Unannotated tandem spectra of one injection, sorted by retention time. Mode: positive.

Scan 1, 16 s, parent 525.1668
peak 367.0858 / 22;
peak 365.0926 / 39;
peak 355.1035 / 25;
peak 354.1043 / 37;
peak 347.0803 / 58;
peak 345.1032 / 41;
peak 336.0984 / 23;
peak 305.0728 / 100;
peak 273.0831 / 35;
peak 265.0628 / 26;
peak 264.0749 / 84;
peak 263.0621 / 53;
peak 255.0713 / 65;
peak 245.0520 / 72;
peak 203.0383 / 26;
peak 192.0548 / 46;
peak 185.0287 / 24;
peak 184.0482 / 36;
peak 183.0512 / 79;
peak 174.0465 / 42;
peak 97.0285 / 45;
peak 91.0398 / 26

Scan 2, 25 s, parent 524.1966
peak 365.1028 / 5;
peak 354.1007 / 5;
peak 184.0820 / 6;
peak 183.0855 / 11;
peak 182.0817 / 94;
peak 180.0523 / 9;
peak 167.0555 / 8;
peak 166.0583 / 19;
peak 165.0551 / 100;
peak 163.0596 / 9;
peak 147.0439 / 15;
peak 145.0524 / 8;
peak 137.0808 / 11;
peak 136.0761 / 74;
peak 124.0476 / 5;
peak 123.0433 / 22;
peak 119.0502 / 10;
peak 103.0453 / 5;
peak 85.0325 / 8

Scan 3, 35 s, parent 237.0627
peak 212.0712 / 85;
peak 210.0882 / 46;
peak 196.1095 / 100;
peak 194.1053 / 45;
peak 176.0934 / 44;
peak 168.9814 / 40;
peak 168.0793 / 64;
peak 162.9051 / 40;
peak 157.0629 / 68;
peak 155.0557 / 39;
peak 154.9394 / 38;
peak 153.0695 / 42;
peak 152.0874 / 45;
peak 144.9761 / 40;
peak 128.9830 / 47;
peak 123.0957 / 42;
peak 119.0740 / 40;
peak 119.0190 / 91;
peak 116.9806 / 38;
peak 111.0193 / 56;
peak 110.9754 / 77;
peak 98.9749 / 64

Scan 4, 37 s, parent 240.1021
peak 240.1018 / 100;
peak 230.0835 / 5;
peak 221.9724 / 4;
peak 212.1063 / 8;
peak 196.1116 / 6;
peak 194.0976 / 11;
peak 184.0700 / 4;
peak 183.0697 / 6;
peak 181.0661 / 4;
peak 174.9707 / 6;
peak 167.0783 / 7;
peak 158.0686 / 4;
peak 157.0648 / 12;
peak 156.0771 / 4;
peak 146.9780 / 5;
peak 132.9841 / 4;
peak 127.0418 / 4;
peak 124.9596 / 6;
peak 113.0221 / 4;
peak 104.0588 / 4;
peak 103.0585 / 4;
peak 87.0442 / 6

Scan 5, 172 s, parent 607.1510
peak 585.2748 / 9;
peak 466.8200 / 7;
peak 461.0186 / 6;
peak 453.4104 / 7;
peak 376.9983 / 8;
peak 348.0429 / 9;
peak 342.8889 / 7;
peak 331.0702 / 8;
peak 329.0706 / 9;
peak 317.9859 / 9;
peak 307.1167 / 6;
peak 302.0780 / 17;
peak 301.0736 / 100;
peak 299.1189 / 6;
peak 282.7375 / 7;
peak 281.0953 / 6;
peak 209.0237 / 7;
peak 146.0782 / 11;
peak 138.0541 / 7;
peak 130.0957 / 8;
peak 120.0885 / 7;
peak 91.0395 / 8

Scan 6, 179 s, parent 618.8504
peak 558.0182 / 41;
peak 541.0002 / 22;
peak 540.0098 / 100;
peak 493.9954 / 14;
peak 478.9924 / 15;
peak 477.9911 / 59;
peak 475.9960 / 22;
peak 457.9948 / 14;
peak 455.9965 / 20;
peak 435.9822 / 24;
peak 415.9699 / 34;
peak 413.9795 / 22;
peak 393.9733 / 27;
peak 391.9751 / 20;
peak 352.9426 / 19;
peak 331.9529 / 34;
peak 329.9608 / 18;
peak 291.9418 / 18;
peak 252.9323 / 16;
peak 247.9332 / 14;
peak 187.1085 / 15;
peak 116.0704 / 16

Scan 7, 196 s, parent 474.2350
peak 474.2318 / 19;
peak 353.0866 / 13;
peak 318.9863 / 9;
peak 286.0931 / 12;
peak 278.9000 / 7;
peak 261.1171 / 10;
peak 260.1157 / 100;
peak 253.1264 / 7;
peak 242.1505 / 7;
peak 218.0315 / 7;
peak 216.1276 / 7;
peak 204.0047 / 7;
peak 203.0541 / 29;
peak 193.0378 / 7;
peak 159.0891 / 7;
peak 159.0271 / 11;
peak 156.0767 / 14;
peak 123.1179 / 14;
peak 115.0382 / 13;
peak 103.0555 / 7;
peak 102.0972 / 8;
peak 97.0259 / 9

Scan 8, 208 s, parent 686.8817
peak 666.3455 / 17;
peak 615.3568 / 24;
peak 519.2722 / 19;
peak 478.3068 / 17;
peak 400.2209 / 16;
peak 366.2038 / 21;
peak 365.2053 / 37;
peak 294.6899 / 18;
peak 294.1578 / 16;
peak 282.1792 / 33;
peak 252.1079 / 28;
peak 231.1198 / 17;
peak 230.1120 / 37;
peak 211.1439 / 38;
peak 201.1047 / 18;
peak 195.0777 / 49;
peak 186.9823 / 16;
peak 183.1505 / 83;
peak 156.0750 / 26;
peak 119.0819 / 100;
peak 110.0766 / 18;
peak 84.0511 / 19

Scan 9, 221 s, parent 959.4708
peak 859.4011 / 6;
peak 858.9052 / 6;
peak 858.4052 / 5;
peak 729.3470 / 4;
peak 687.2958 / 5;
peak 672.3244 / 5;
peak 555.6097 / 4;
peak 385.2454 / 7;
peak 330.1415 / 4;
peak 287.1826 / 15;
peak 286.1770 / 100;
peak 284.1684 / 9;
peak 211.1443 / 34;
peak 189.1253 / 19;
peak 186.1002 / 5;
peak 185.1550 / 6;
peak 184.1548 / 7;
peak 183.1487 / 29;
peak 171.1160 / 6;
peak 171.0746 / 4;
peak 143.1228 / 4;
peak 143.1187 / 6

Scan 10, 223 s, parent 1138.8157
peak 1138.8148 / 7;
peak 1120.0428 / 8;
peak 1088.4098 / 7;
peak 1067.7590 / 8;
peak 1009.7521 / 7;
peak 981.2969 / 8;
peak 890.6962 / 7;
peak 886.3174 / 8;
peak 719.6786 / 8;
peak 385.2491 / 10;
peak 337.3684 / 8;
peak 287.1845 / 8;
peak 286.1771 / 100;
peak 274.1142 / 10;
peak 261.1671 / 7;
peak 211.1449 / 27;
peak 189.1227 / 13;
peak 183.1518 / 14;
peak 168.0554 / 7;
peak 144.0649 / 8;
peak 120.0821 / 8;
peak 86.0956 / 7

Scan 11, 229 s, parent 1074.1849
peak 902.7969 / 15;
peak 888.2289 / 15;
peak 840.3574 / 16;
peak 796.3613 / 17;
peak 716.9075 / 18;
peak 629.8951 / 14;
peak 579.2985 / 17;
peak 490.2257 / 14;
peak 479.2626 / 16;
peak 366.1389 / 27;
peak 287.1816 / 32;
peak 286.1775 / 100;
peak 233.0780 / 15;
peak 226.0875 / 16;
peak 211.1434 / 31;
peak 204.0871 / 17;
peak 198.1335 / 14;
peak 189.1250 / 17;
peak 189.0923 / 17;
peak 184.1566 / 17;
peak 183.1513 / 26;
peak 161.0156 / 15

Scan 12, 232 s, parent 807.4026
peak 609.3853 / 11;
peak 533.2135 / 15;
peak 456.2208 / 12;
peak 371.1989 / 10;
peak 287.1756 / 36;
peak 286.1768 / 100;
peak 284.1607 / 10;
peak 255.1227 / 10;
peak 230.1283 / 17;
peak 211.1464 / 30;
peak 189.1232 / 19;
peak 187.1443 / 12;
peak 187.1073 / 19;
peak 185.1639 / 13;
peak 184.1564 / 13;
peak 183.1495 / 37;
peak 159.1364 / 10;
peak 159.1111 / 35;
peak 120.0797 / 10;
peak 100.0945 / 10;
peak 84.0785 / 12;
peak 65.0327 / 10

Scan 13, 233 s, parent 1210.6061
peak 995.9266 / 10;
peak 974.4016 / 9;
peak 944.9243 / 9;
peak 910.1217 / 9;
peak 867.9129 / 10;
peak 716.8432 / 9;
peak 500.3163 / 12;
peak 498.3348 / 9;
peak 401.2495 / 12;
peak 385.2497 / 9;
peak 384.1840 / 9;
peak 383.2278 / 9;
peak 304.1696 / 8;
peak 287.1767 / 26;
peak 286.1767 / 100;
peak 212.1483 / 12;
peak 211.1459 / 22;
peak 204.0872 / 9;
peak 186.0776 / 11;
peak 184.1554 / 8;
peak 183.1483 / 23;
peak 84.0475 / 9

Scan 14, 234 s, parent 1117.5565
peak 1117.5437 / 10;
peak 974.9686 / 10;
peak 925.4630 / 10;
peak 916.4217 / 9;
peak 907.9023 / 13;
peak 859.8743 / 12;
peak 774.3588 / 10;
peak 692.2468 / 10;
peak 599.3704 / 9;
peak 402.2400 / 12;
peak 385.2504 / 8;
peak 366.1521 / 9;
peak 287.1754 / 9;
peak 286.1760 / 100;
peak 284.1585 / 8;
peak 270.1395 / 8;
peak 211.1463 / 9;
peak 189.1216 / 15;
peak 186.0784 / 12;
peak 183.1493 / 24;
peak 178.0007 / 10;
peak 168.0683 / 8

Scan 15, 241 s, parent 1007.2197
peak 863.4807 / 45;
peak 862.4782 / 85;
peak 587.8087 / 43;
peak 572.3281 / 77;
peak 484.2746 / 46;
peak 467.2540 / 43;
peak 448.2320 / 59;
peak 426.2365 / 53;
peak 408.2242 / 43;
peak 371.1935 / 71;
peak 354.1679 / 50;
peak 315.2066 / 41;
peak 298.1790 / 42;
peak 258.1079 / 100;
peak 252.1124 / 62;
peak 230.1171 / 84;
peak 205.1192 / 75;
peak 197.1288 / 74;
peak 169.1333 / 73;
peak 159.1122 / 52;
peak 110.0727 / 60;
peak 101.0702 / 43

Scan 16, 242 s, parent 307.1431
peak 290.1453 / 8;
peak 281.8956 / 6;
peak 223.0816 / 6;
peak 219.8689 / 6;
peak 213.0084 / 7;
peak 209.0991 / 7;
peak 209.0691 / 100;
peak 200.9667 / 6;
peak 191.0594 / 73;
peak 177.0419 / 8;
peak 173.0488 / 24;
peak 169.0254 / 7;
peak 167.0243 / 11;
peak 155.0388 / 25;
peak 155.0161 / 8;
peak 149.0098 / 26;
peak 132.1328 / 6;
peak 131.0010 / 18;
peak 117.9933 / 7;
peak 110.9711 / 6;
peak 105.0018 / 6;
peak 100.9954 / 6

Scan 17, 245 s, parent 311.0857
peak 311.0846 / 28;
peak 247.1165 / 9;
peak 245.1089 / 21;
peak 230.0841 / 14;
peak 219.0257 / 10;
peak 218.0272 / 24;
peak 173.0620 / 16;
peak 172.0677 / 4;
peak 157.0824 / 12;
peak 157.0501 / 7;
peak 157.0150 / 5;
peak 156.0793 / 100;
peak 156.0138 / 26;
peak 155.0722 / 8;
peak 154.0643 / 25;
peak 141.0559 / 20;
peak 127.0509 / 8;
peak 117.9713 / 4;
peak 109.0480 / 11;
peak 108.0453 / 43;
peak 99.0554 / 5;
peak 92.0508 / 8

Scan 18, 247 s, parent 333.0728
peak 333.0721 / 100;
peak 251.0121 / 8;
peak 245.1666 / 8;
peak 242.0145 / 8;
peak 241.0247 / 8;
peak 240.0185 / 10;
peak 235.9943 / 9;
peak 234.1579 / 7;
peak 229.0380 / 7;
peak 214.0917 / 7;
peak 203.0458 / 8;
peak 201.0960 / 9;
peak 177.0584 / 8;
peak 161.0525 / 7;
peak 157.0066 / 9;
peak 156.0793 / 7;
peak 149.0670 / 7;
peak 141.0707 / 8;
peak 105.0393 / 10;
peak 99.0557 / 9;
peak 92.0525 / 8;
peak 84.0844 / 7

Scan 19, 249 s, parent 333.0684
peak 333.0657 / 100;
peak 313.0009 / 10;
peak 288.0165 / 10;
peak 275.1154 / 10;
peak 228.9928 / 9;
peak 221.9754 / 12;
peak 216.1034 / 9;
peak 213.0808 / 14;
peak 212.0838 / 11;
peak 177.0538 / 11;
peak 167.9155 / 11;
peak 165.0889 / 9;
peak 165.0072 / 9;
peak 162.9910 / 9;
peak 161.0503 / 12;
peak 159.1589 / 9;
peak 151.0859 / 9;
peak 150.0249 / 9;
peak 143.0923 / 9;
peak 120.0181 / 14;
peak 102.0925 / 19;
peak 98.9634 / 11

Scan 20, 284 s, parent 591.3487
peak 279.1953 / 17;
peak 278.1908 / 100;
peak 234.1374 / 7;
peak 233.1337 / 19;
peak 191.0868 / 4;
peak 117.0686 / 5

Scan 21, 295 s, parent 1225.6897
peak 894.5226 / 19;
peak 893.5064 / 25;
peak 889.5297 / 25;
peak 668.3916 / 22;
peak 527.3241 / 19;
peak 511.2931 / 21;
peak 458.2618 / 59;
peak 441.2420 / 21;
peak 437.2553 / 19;
peak 436.2507 / 47;
peak 399.2541 / 19;
peak 339.1983 / 27;
peak 298.1724 / 18;
peak 226.1163 / 100;
peak 215.1388 / 21;
peak 211.1433 / 45;
peak 204.0875 / 25;
peak 199.1281 / 24;
peak 198.1235 / 28;
peak 183.1524 / 49;
peak 136.0726 / 21;
peak 129.1045 / 24

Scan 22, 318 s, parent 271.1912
peak 256.2643 / 80;
peak 245.0981 / 62;
peak 195.1370 / 65;
peak 182.0896 / 62;
peak 181.0531 / 82;
peak 179.9794 / 67;
peak 167.0286 / 94;
peak 163.9803 / 74;
peak 159.0215 / 65;
peak 153.1263 / 65;
peak 150.9937 / 57;
peak 150.0182 / 57;
peak 131.0930 / 71;
peak 131.0520 / 67;
peak 131.0053 / 71;
peak 129.0684 / 68;
peak 125.0954 / 60;
peak 106.0863 / 62;
peak 105.0692 / 62;
peak 95.0874 / 79;
peak 93.0688 / 100;
peak 89.9654 / 58

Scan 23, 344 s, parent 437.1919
peak 437.1919 / 100;
peak 369.9220 / 6;
peak 344.2190 / 6;
peak 334.1480 / 8;
peak 314.1621 / 7;
peak 310.9080 / 8;
peak 304.9086 / 9;
peak 301.1714 / 9;
peak 271.1140 / 7;
peak 269.9305 / 10;
peak 259.1198 / 8;
peak 236.9541 / 8;
peak 235.1157 / 7;
peak 230.9463 / 8;
peak 227.0359 / 16;
peak 195.0981 / 8;
peak 193.9503 / 9;
peak 132.0757 / 6;
peak 111.0612 / 9;
peak 109.1028 / 6;
peak 107.0857 / 6;
peak 80.9476 / 7

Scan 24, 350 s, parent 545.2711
peak 392.8667 / 6;
peak 373.2830 / 6;
peak 351.1761 / 6;
peak 300.1305 / 6;
peak 288.2644 / 6;
peak 286.2478 / 20;
peak 285.2430 / 100;
peak 261.0359 / 6;
peak 221.9963 / 6;
peak 217.0777 / 6;
peak 212.2112 / 5;
peak 155.0127 / 24;
peak 151.1427 / 6;
peak 149.0119 / 5;
peak 130.9996 / 6;
peak 111.8482 / 6;
peak 109.1008 / 13;
peak 105.1099 / 6;
peak 99.0848 / 6;
peak 98.9840 / 6;
peak 96.0922 / 6;
peak 95.0807 / 6

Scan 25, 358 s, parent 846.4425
peak 438.1968 / 6;
peak 437.1937 / 79;
peak 417.2136 / 9;
peak 416.2128 / 22;
peak 415.2118 / 75;
peak 282.1451 / 4;
peak 281.1387 / 24;
peak 147.0662 / 12;
peak 136.0838 / 9;
peak 135.0809 / 51;
peak 129.0546 / 12;
peak 120.0895 / 12;
peak 119.0860 / 100;
peak 107.0856 / 5

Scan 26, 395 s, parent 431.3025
peak 349.1909 / 64;
peak 332.1818 / 11;
peak 331.1787 / 62;
peak 294.6979 / 16;
peak 294.1949 / 59;
peak 293.1658 / 16;
peak 276.1542 / 24;
peak 275.1529 / 100;
peak 258.2168 / 11;
peak 257.2106 / 12;
peak 257.1422 / 47;
peak 239.1322 / 22;
peak 223.0814 / 13;
peak 223.0500 / 95;
peak 212.1195 / 16;
peak 203.1125 / 61;
peak 184.1105 / 11;
peak 183.1751 / 13;
peak 167.0223 / 34;
peak 149.0126 / 53;
peak 131.0015 / 64;
peak 112.0284 / 67

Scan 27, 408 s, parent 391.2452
peak 391.2444 / 100;
peak 375.1556 / 7;
peak 370.1959 / 6;
peak 317.9823 / 6;
peak 313.1552 / 6;
peak 291.1620 / 9;
peak 287.0993 / 6;
peak 283.1185 / 6;
peak 271.1925 / 7;
peak 266.8627 / 8;
peak 265.1152 / 6;
peak 262.8835 / 6;
peak 248.9846 / 6;
peak 220.9963 / 6;
peak 216.1240 / 8;
peak 215.9312 / 8;
peak 191.0297 / 7;
peak 184.9657 / 6;
peak 176.9388 / 6;
peak 147.0528 / 8;
peak 135.1179 / 6;
peak 115.0345 / 9

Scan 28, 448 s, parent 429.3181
peak 429.3182 / 100;
peak 423.7242 / 3;
peak 413.0755 / 2;
peak 411.3239 / 2;
peak 406.0116 / 2;
peak 379.1892 / 3;
peak 346.2238 / 3;
peak 321.2833 / 3;
peak 319.8846 / 3;
peak 312.2989 / 3;
peak 311.2955 / 11;
peak 296.9289 / 2;
peak 281.9854 / 3;
peak 266.9435 / 2;
peak 238.8853 / 3;
peak 221.0373 / 3;
peak 220.9871 / 3;
peak 185.0869 / 2;
peak 172.1005 / 4;
peak 150.9836 / 2;
peak 100.9653 / 3;
peak 95.0853 / 3

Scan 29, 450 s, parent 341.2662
peak 341.2672 / 100;
peak 275.1576 / 10;
peak 266.9955 / 10;
peak 248.1694 / 9;
peak 234.9324 / 9;
peak 234.1896 / 9;
peak 229.0858 / 11;
peak 223.9967 / 9;
peak 217.1213 / 10;
peak 176.9808 / 11;
peak 167.1156 / 9;
peak 164.9793 / 10;
peak 164.1047 / 8;
peak 149.0966 / 9;
peak 148.9874 / 11;
peak 147.1225 / 14;
peak 143.0047 / 9;
peak 132.9909 / 8;
peak 119.0883 / 10;
peak 119.0124 / 8;
peak 105.0364 / 9;
peak 98.9739 / 13

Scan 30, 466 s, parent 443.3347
peak 443.3343 / 100;
peak 414.8798 / 5;
peak 377.2611 / 10;
peak 326.2698 / 6;
peak 252.8986 / 6;
peak 250.1527 / 6;
peak 244.0378 / 7;
peak 231.0972 / 6;
peak 228.1633 / 6;
peak 221.9340 / 7;
peak 215.1023 / 6;
peak 198.9821 / 5;
peak 182.9488 / 5;
peak 182.8951 / 6;
peak 180.9726 / 8;
peak 172.0938 / 7;
peak 171.0393 / 7;
peak 163.9394 / 6;
peak 159.1091 / 6;
peak 149.0142 / 5;
peak 138.0938 / 7;
peak 132.9658 / 6

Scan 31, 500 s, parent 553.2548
peak 553.2548 / 100;
peak 550.6160 / 8;
peak 483.2884 / 8;
peak 476.7978 / 9;
peak 464.8675 / 8;
peak 419.1891 / 18;
peak 400.0580 / 9;
peak 382.1799 / 9;
peak 363.1367 / 8;
peak 349.2601 / 8;
peak 325.2651 / 13;
peak 301.2160 / 10;
peak 301.1383 / 8;
peak 226.0732 / 9;
peak 225.0751 / 9;
peak 184.8866 / 8;
peak 172.1026 / 13;
peak 158.0777 / 12;
peak 128.9531 / 11;
peak 125.1294 / 11;
peak 119.0868 / 8;
peak 55.9882 / 11

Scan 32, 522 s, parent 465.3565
peak 465.3550 / 100;
peak 463.1387 / 9;
peak 378.2196 / 10;
peak 374.7906 / 10;
peak 353.2359 / 17;
peak 337.1567 / 9;
peak 328.2303 / 9;
peak 327.2255 / 15;
peak 314.1803 / 12;
peak 296.9711 / 10;
peak 223.0939 / 10;
peak 214.2581 / 11;
peak 201.0291 / 8;
peak 200.0270 / 8;
peak 197.0776 / 9;
peak 194.9680 / 9;
peak 179.1778 / 9;
peak 152.9715 / 9;
peak 122.1011 / 9;
peak 95.0507 / 9;
peak 90.9770 / 10;
peak 87.0426 / 12

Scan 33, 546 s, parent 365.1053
peak 365.1062 / 100;
peak 362.2324 / 12;
peak 347.1055 / 12;
peak 341.2200 / 11;
peak 327.2280 / 20;
peak 307.1935 / 12;
peak 282.1897 / 10;
peak 266.0841 / 11;
peak 259.8628 / 9;
peak 241.1309 / 12;
peak 186.1409 / 11;
peak 185.8921 / 12;
peak 184.9197 / 15;
peak 184.8911 / 18;
peak 181.1306 / 11;
peak 170.0971 / 11;
peak 165.1354 / 9;
peak 158.9652 / 10;
peak 158.0804 / 12;
peak 123.1201 / 11;
peak 112.0817 / 13;
peak 90.9731 / 13

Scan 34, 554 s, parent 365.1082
peak 365.1092 / 100;
peak 363.2148 / 9;
peak 321.3035 / 9;
peak 320.2711 / 8;
peak 319.1780 / 10;
peak 318.2784 / 9;
peak 317.2473 / 10;
peak 306.0916 / 11;
peak 305.0871 / 9;
peak 303.1517 / 8;
peak 289.1322 / 10;
peak 273.1913 / 8;
peak 238.8810 / 9;
peak 221.0154 / 8;
peak 196.1121 / 10;
peak 185.0505 / 10;
peak 154.9725 / 12;
peak 150.0214 / 9;
peak 149.1001 / 8;
peak 147.0055 / 11;
peak 119.0870 / 8;
peak 90.9793 / 10

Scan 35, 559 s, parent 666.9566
peak 646.9249 / 48;
peak 632.4305 / 54;
peak 573.3864 / 53;
peak 488.7876 / 50;
peak 488.3395 / 56;
peak 418.3206 / 50;
peak 391.3156 / 57;
peak 357.2477 / 47;
peak 350.8054 / 54;
peak 331.2180 / 47;
peak 330.8491 / 53;
peak 324.8958 / 47;
peak 302.1652 / 56;
peak 261.1677 / 69;
peak 253.8853 / 52;
peak 242.8535 / 51;
peak 203.1318 / 100;
peak 145.0818 / 47;
peak 118.0960 / 67;
peak 117.0904 / 54;
peak 90.9777 / 54;
peak 87.0470 / 90

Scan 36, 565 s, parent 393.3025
peak 393.3005 / 17;
peak 391.2870 / 8;
peak 343.2800 / 9;
peak 333.1466 / 7;
peak 326.2240 / 7;
peak 285.2032 / 9;
peak 281.2524 / 7;
peak 264.2726 / 20;
peak 264.0906 / 8;
peak 263.8613 / 8;
peak 214.0832 / 7;
peak 203.0205 / 7;
peak 186.8816 / 7;
peak 184.8932 / 14;
peak 184.0782 / 15;
peak 167.0384 / 15;
peak 158.0860 / 7;
peak 157.0195 / 14;
peak 150.0252 / 12;
peak 149.0258 / 100;
peak 111.0313 / 8;
peak 52.9899 / 8

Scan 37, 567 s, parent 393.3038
peak 391.3454 / 12;
peak 391.3035 / 10;
peak 391.2295 / 10;
peak 310.8497 / 11;
peak 297.1328 / 11;
peak 281.1730 / 10;
peak 264.2802 / 9;
peak 263.0649 / 10;
peak 214.2611 / 10;
peak 184.0783 / 15;
peak 179.0871 / 10;
peak 177.0076 / 11;
peak 172.0966 / 11;
peak 171.0005 / 11;
peak 167.0399 / 11;
peak 158.9963 / 12;
peak 154.0894 / 9;
peak 150.0292 / 13;
peak 149.0258 / 100;
peak 125.0021 / 11;
peak 90.9792 / 12;
peak 82.0759 / 13

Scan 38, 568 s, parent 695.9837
peak 675.4512 / 35;
peak 487.3447 / 40;
peak 417.2492 / 44;
peak 406.0858 / 30;
peak 352.7991 / 26;
peak 341.2020 / 46;
peak 329.2542 / 26;
peak 279.2392 / 29;
peak 267.1229 / 30;
peak 261.1702 / 66;
peak 251.9136 / 26;
peak 229.1416 / 26;
peak 203.1276 / 61;
peak 184.8940 / 38;
peak 164.0130 / 27;
peak 157.1217 / 52;
peak 145.0920 / 45;
peak 115.0723 / 68;
peak 107.9735 / 39;
peak 101.0998 / 38;
peak 90.9819 / 44;
peak 87.0455 / 100

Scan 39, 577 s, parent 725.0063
peak 722.5099 / 37;
peak 704.4805 / 46;
peak 649.9001 / 37;
peak 640.4583 / 41;
peak 533.3431 / 41;
peak 435.3014 / 55;
peak 418.2585 / 58;
peak 389.2619 / 36;
peak 365.1198 / 58;
peak 337.2797 / 45;
peak 229.1419 / 42;
peak 220.9624 / 35;
peak 205.1460 / 39;
peak 203.1325 / 100;
peak 172.9642 / 37;
peak 149.0294 / 36;
peak 145.0907 / 73;
peak 132.9937 / 59;
peak 117.0994 / 52;
peak 115.0802 / 42;
peak 96.0298 / 36;
peak 87.0443 / 89

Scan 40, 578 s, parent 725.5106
peak 723.5112 / 22;
peak 721.4861 / 37;
peak 707.4686 / 29;
peak 704.4726 / 30;
peak 533.3474 / 35;
peak 475.2896 / 22;
peak 429.2927 / 34;
peak 417.2666 / 27;
peak 361.2808 / 25;
peak 360.2301 / 22;
peak 341.1970 / 24;
peak 323.8471 / 22;
peak 319.2133 / 36;
peak 291.1006 / 22;
peak 261.1720 / 44;
peak 233.1791 / 29;
peak 226.9519 / 28;
peak 203.1348 / 71;
peak 121.1040 / 22;
peak 117.0965 / 59;
peak 108.0922 / 26;
peak 87.0455 / 100

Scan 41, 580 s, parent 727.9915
peak 727.9900 / 100;
peak 704.9868 / 15;
peak 704.4823 / 18;
peak 596.0339 / 17;
peak 569.0338 / 14;
peak 547.9512 / 16;
peak 515.4341 / 16;
peak 438.0451 / 14;
peak 432.2440 / 15;
peak 365.1112 / 34;
peak 343.1404 / 16;
peak 341.1952 / 19;
peak 313.1419 / 17;
peak 310.9017 / 16;
peak 221.1378 / 15;
peak 216.9250 / 24;
peak 184.0759 / 19;
peak 172.1034 / 24;
peak 115.0758 / 15;
peak 87.0449 / 14;
peak 86.0976 / 16;
peak 71.0742 / 16

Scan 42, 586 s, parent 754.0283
peak 734.5030 / 30;
peak 733.9939 / 45;
peak 733.5017 / 37;
peak 707.4641 / 32;
peak 647.8656 / 43;
peak 545.3932 / 35;
peak 457.2871 / 34;
peak 445.3337 / 29;
peak 359.0012 / 31;
peak 313.2062 / 30;
peak 261.1791 / 56;
peak 233.1852 / 52;
peak 226.9560 / 30;
peak 216.9887 / 36;
peak 203.1322 / 100;
peak 117.0945 / 56;
peak 115.0818 / 39;
peak 107.9682 / 59;
peak 99.0830 / 42;
peak 97.0691 / 29;
peak 89.0626 / 30;
peak 87.0466 / 84

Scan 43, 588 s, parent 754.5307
peak 752.5236 / 49;
peak 734.5132 / 42;
peak 707.4684 / 62;
peak 705.4794 / 39;
peak 475.2952 / 50;
peak 366.1278 / 37;
peak 365.1151 / 47;
peak 319.2120 / 45;
peak 261.1874 / 39;
peak 261.1700 / 52;
peak 255.1590 / 68;
peak 233.1788 / 38;
peak 204.1401 / 35;
peak 203.1315 / 89;
peak 200.1263 / 40;
peak 190.9017 / 35;
peak 184.0758 / 45;
peak 158.9693 / 38;
peak 145.0864 / 61;
peak 117.0912 / 54;
peak 99.0808 / 37;
peak 87.0472 / 100

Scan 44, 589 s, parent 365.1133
peak 365.1128 / 100;
peak 363.2898 / 7;
peak 305.0885 / 8;
peak 303.2374 / 8;
peak 280.1856 / 8;
peak 268.1332 / 10;
peak 235.0353 / 6;
peak 226.9539 / 6;
peak 213.1175 / 7;
peak 203.0590 / 16;
peak 182.8949 / 7;
peak 181.0943 / 9;
peak 177.1754 / 7;
peak 172.1081 / 7;
peak 162.9980 / 8;
peak 158.9898 / 10;
peak 158.9658 / 7;
peak 147.0391 / 6;
peak 125.1025 / 7;
peak 117.0757 / 10;
peak 116.0820 / 9;
peak 109.1031 / 9

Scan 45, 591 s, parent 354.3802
peak 354.3805 / 100;
peak 352.1978 / 12;
peak 284.3028 / 50;
peak 267.2000 / 12;
peak 265.2021 / 11;
peak 263.2762 / 12;
peak 251.1718 / 12;
peak 238.8910 / 11;
peak 198.1015 / 13;
peak 188.0727 / 11;
peak 184.8952 / 14;
peak 184.2161 / 11;
peak 163.0027 / 10;
peak 162.9443 / 16;
peak 158.0788 / 11;
peak 148.9867 / 12;
peak 142.9391 / 12;
peak 124.0863 / 11;
peak 123.1212 / 15;
peak 90.9808 / 15;
peak 88.0805 / 17;
peak 82.9450 / 14

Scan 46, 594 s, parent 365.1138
peak 365.1137 / 100;
peak 363.2585 / 9;
peak 347.1125 / 15;
peak 327.2401 / 14;
peak 305.0949 / 13;
peak 301.1676 / 9;
peak 267.0992 / 10;
peak 242.8522 / 12;
peak 241.1082 / 8;
peak 226.9090 / 9;
peak 191.0778 / 9;
peak 188.1163 / 11;
peak 184.8943 / 12;
peak 182.8946 / 11;
peak 181.0997 / 13;
peak 176.9770 / 13;
peak 165.0572 / 9;
peak 163.0052 / 9;
peak 156.0931 / 12;
peak 131.0912 / 9;
peak 105.0775 / 10;
peak 101.0636 / 12

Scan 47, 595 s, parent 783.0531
peak 778.6633 / 42;
peak 765.4984 / 60;
peak 763.5313 / 45;
peak 763.0184 / 53;
peak 598.5090 / 55;
peak 515.3294 / 42;
peak 417.2494 / 48;
peak 341.1961 / 55;
peak 280.2429 / 42;
peak 261.1755 / 60;
peak 258.1669 / 81;
peak 233.1788 / 98;
peak 203.1319 / 47;
peak 200.1255 / 42;
peak 184.0787 / 66;
peak 175.1382 / 64;
peak 148.9863 / 50;
peak 145.0983 / 42;
peak 115.0804 / 40;
peak 104.0330 / 43;
peak 88.0527 / 46;
peak 87.0453 / 100

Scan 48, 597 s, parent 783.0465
peak 779.5056 / 29;
peak 763.5419 / 29;
peak 762.5049 / 28;
peak 649.4252 / 39;
peak 647.4236 / 26;
peak 515.3205 / 34;
peak 395.2669 / 29;
peak 319.2169 / 71;
peak 291.2211 / 32;
peak 287.1838 / 35;
peak 261.1725 / 57;
peak 233.1771 / 84;
peak 216.9292 / 50;
peak 204.1368 / 43;
peak 203.1333 / 51;
peak 184.9815 / 33;
peak 175.1357 / 25;
peak 117.0913 / 61;
peak 107.9693 / 39;
peak 96.9840 / 26;
peak 87.0450 / 100;
peak 44.9678 / 24

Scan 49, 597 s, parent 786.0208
peak 786.0268 / 100;
peak 763.5276 / 9;
peak 763.0165 / 9;
peak 762.5247 / 12;
peak 709.3202 / 10;
peak 704.9908 / 12;
peak 573.3608 / 12;
peak 533.3309 / 9;
peak 476.3029 / 14;
peak 359.2090 / 11;
peak 341.2057 / 9;
peak 233.1788 / 14;
peak 226.9600 / 14;
peak 204.1360 / 10;
peak 203.1314 / 15;
peak 200.9721 / 10;
peak 200.1228 / 16;
peak 184.0725 / 11;
peak 117.0919 / 9;
peak 99.0821 / 14;
peak 88.0517 / 10;
peak 87.0474 / 29

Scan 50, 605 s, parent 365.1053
peak 365.1082 / 100;
peak 363.2605 / 12;
peak 304.1519 / 9;
peak 301.1674 / 10;
peak 286.1633 / 11;
peak 275.2665 / 10;
peak 243.1812 / 10;
peak 226.9479 / 10;
peak 209.1297 / 11;
peak 193.0155 / 11;
peak 184.8875 / 30;
peak 183.1826 / 9;
peak 163.1512 / 13;
peak 163.0739 / 9;
peak 163.0023 / 10;
peak 158.9647 / 9;
peak 157.9976 / 9;
peak 154.8601 / 11;
peak 135.0020 / 13;
peak 126.9787 / 12;
peak 100.0765 / 10;
peak 90.9803 / 12

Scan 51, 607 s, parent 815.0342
peak 815.0380 / 100;
peak 813.4212 / 8;
peak 791.5339 / 9;
peak 765.4993 / 8;
peak 708.4573 / 8;
peak 707.4556 / 8;
peak 515.3176 / 11;
peak 479.3680 / 11;
peak 417.2498 / 11;
peak 319.2172 / 8;
peak 264.1811 / 7;
peak 261.1703 / 15;
peak 229.1415 / 6;
peak 226.9433 / 12;
peak 203.1293 / 18;
peak 200.1254 / 10;
peak 157.1247 / 6;
peak 157.1023 / 7;
peak 145.0863 / 9;
peak 101.0955 / 6;
peak 99.0849 / 10;
peak 87.0437 / 19

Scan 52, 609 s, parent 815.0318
peak 815.0347 / 100;
peak 813.3806 / 7;
peak 791.5104 / 6;
peak 707.4609 / 5;
peak 593.3626 / 5;
peak 591.3711 / 9;
peak 534.3383 / 7;
peak 467.9760 / 6;
peak 446.2768 / 6;
peak 417.8085 / 6;
peak 395.9419 / 7;
peak 319.2029 / 5;
peak 291.2198 / 7;
peak 264.2680 / 5;
peak 261.1781 / 6;
peak 216.9203 / 8;
peak 203.1277 / 12;
peak 200.1194 / 5;
peak 163.1133 / 5;
peak 118.9714 / 7;
peak 87.0448 / 14;
peak 81.0388 / 7

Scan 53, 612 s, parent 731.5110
peak 728.9769 / 32;
peak 727.9661 / 100;
peak 698.9456 / 48;
peak 549.1149 / 33;
peak 483.1122 / 34;
peak 466.3171 / 43;
peak 429.2829 / 40;
peak 419.2232 / 31;
peak 314.9197 / 33;
peak 306.8969 / 34;
peak 226.9498 / 56;
peak 218.9236 / 60;
peak 216.9164 / 34;
peak 216.1764 / 38;
peak 206.1422 / 35;
peak 204.1294 / 33;
peak 175.1333 / 32;
peak 158.9604 / 36;
peak 158.1251 / 32;
peak 157.1219 / 55;
peak 124.9996 / 36;
peak 122.1074 / 33

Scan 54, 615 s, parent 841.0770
peak 771.0094 / 19;
peak 497.3198 / 18;
peak 487.3166 / 22;
peak 345.2859 / 18;
peak 341.1935 / 23;
peak 287.6893 / 19;
peak 284.2002 / 18;
peak 261.1703 / 46;
peak 232.9021 / 20;
peak 226.9524 / 28;
peak 223.1561 / 20;
peak 222.1209 / 20;
peak 204.1381 / 30;
peak 203.1292 / 50;
peak 201.1248 / 18;
peak 200.1206 / 51;
peak 186.1301 / 20;
peak 175.1333 / 30;
peak 145.0854 / 25;
peak 115.0730 / 41;
peak 107.9701 / 18;
peak 87.0445 / 100

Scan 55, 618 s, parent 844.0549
peak 844.0530 / 100;
peak 823.5249 / 10;
peak 821.5611 / 7;
peak 820.5414 / 8;
peak 799.5549 / 8;
peak 792.3317 / 11;
peak 792.0576 / 8;
peak 755.0185 / 8;
peak 707.4445 / 8;
peak 645.2881 / 8;
peak 591.3658 / 9;
peak 416.9754 / 8;
peak 287.6819 / 8;
peak 261.1668 / 18;
peak 258.1610 / 15;
peak 204.1329 / 7;
peak 203.1305 / 14;
peak 201.1300 / 8;
peak 184.9843 / 7;
peak 115.0743 / 11;
peak 89.0474 / 10;
peak 87.0439 / 14

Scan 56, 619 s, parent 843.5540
peak 843.5557 / 100;
peak 814.6493 / 10;
peak 807.5614 / 9;
peak 707.4473 / 9;
peak 591.3643 / 19;
peak 515.3840 / 9;
peak 487.3459 / 10;
peak 475.2868 / 11;
peak 425.2290 / 10;
peak 417.2448 / 12;
peak 399.2268 / 9;
peak 357.1984 / 10;
peak 342.2066 / 14;
peak 261.1670 / 9;
peak 226.9530 / 15;
peak 216.9298 / 11;
peak 203.1302 / 9;
peak 201.1157 / 9;
peak 200.1209 / 18;
peak 162.9988 / 9;
peak 147.0019 / 10;
peak 87.0451 / 31

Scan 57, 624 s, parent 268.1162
peak 266.1898 / 9;
peak 246.8722 / 8;
peak 237.1166 / 9;
peak 226.2511 / 11;
peak 211.1011 / 8;
peak 207.9533 / 7;
peak 186.1130 / 26;
peak 185.8943 / 9;
peak 185.1470 / 9;
peak 184.0882 / 7;
peak 172.0996 / 18;
peak 167.0826 / 9;
peak 164.0899 / 9;
peak 164.0695 / 12;
peak 160.0385 / 11;
peak 158.0788 / 8;
peak 133.1036 / 9;
peak 128.0363 / 8;
peak 101.0600 / 100;
peak 98.9840 / 11;
peak 88.0476 / 11;
peak 87.0452 / 26

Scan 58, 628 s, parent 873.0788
peak 873.0804 / 100;
peak 869.5547 / 10;
peak 823.5405 / 7;
peak 765.4971 / 11;
peak 649.4245 / 8;
peak 533.3523 / 7;
peak 417.2465 / 11;
peak 400.2377 / 6;
peak 387.2648 / 6;
peak 266.8338 / 7;
peak 261.1676 / 11;
peak 226.9510 / 8;
peak 216.9199 / 6;
peak 203.1270 / 16;
peak 200.1217 / 12;
peak 197.1165 / 6;
peak 159.1350 / 6;
peak 158.1355 / 7;
peak 145.0863 / 11;
peak 118.0950 / 6;
peak 101.0935 / 8;
peak 87.0457 / 30

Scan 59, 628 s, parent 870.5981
peak 766.4941 / 51;
peak 765.5222 / 54;
peak 707.4484 / 66;
peak 704.5183 / 48;
peak 535.3365 / 43;
peak 533.3270 / 63;
peak 475.3414 / 43;
peak 417.2424 / 91;
peak 399.2385 / 41;
peak 362.9420 / 51;
peak 291.2337 / 43;
peak 261.1699 / 64;
peak 243.9437 / 43;
peak 233.1777 / 41;
peak 229.1406 / 70;
peak 204.1422 / 59;
peak 203.1306 / 96;
peak 145.0878 / 100;
peak 119.0995 / 61;
peak 115.0752 / 77;
peak 99.0790 / 48;
peak 87.0443 / 83

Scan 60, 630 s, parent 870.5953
peak 849.5678 / 44;
peak 766.4949 / 35;
peak 698.4578 / 30;
peak 631.4254 / 29;
peak 591.3707 / 35;
peak 515.3252 / 45;
peak 475.2845 / 38;
peak 457.2862 / 32;
peak 354.2374 / 28;
peak 261.1706 / 54;
peak 258.1610 / 31;
peak 229.1464 / 49;
peak 226.9526 / 44;
peak 216.9246 / 35;
peak 203.1280 / 65;
peak 200.1208 / 60;
peak 175.1322 / 56;
peak 171.1123 / 29;
peak 145.0885 / 34;
peak 99.0835 / 54;
peak 87.0446 / 100;
peak 56.0285 / 28

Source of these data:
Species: Homo sapiens
MS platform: maXis
Material: breast milk
Method: RPLC positive mode, maXis impact HD
Study: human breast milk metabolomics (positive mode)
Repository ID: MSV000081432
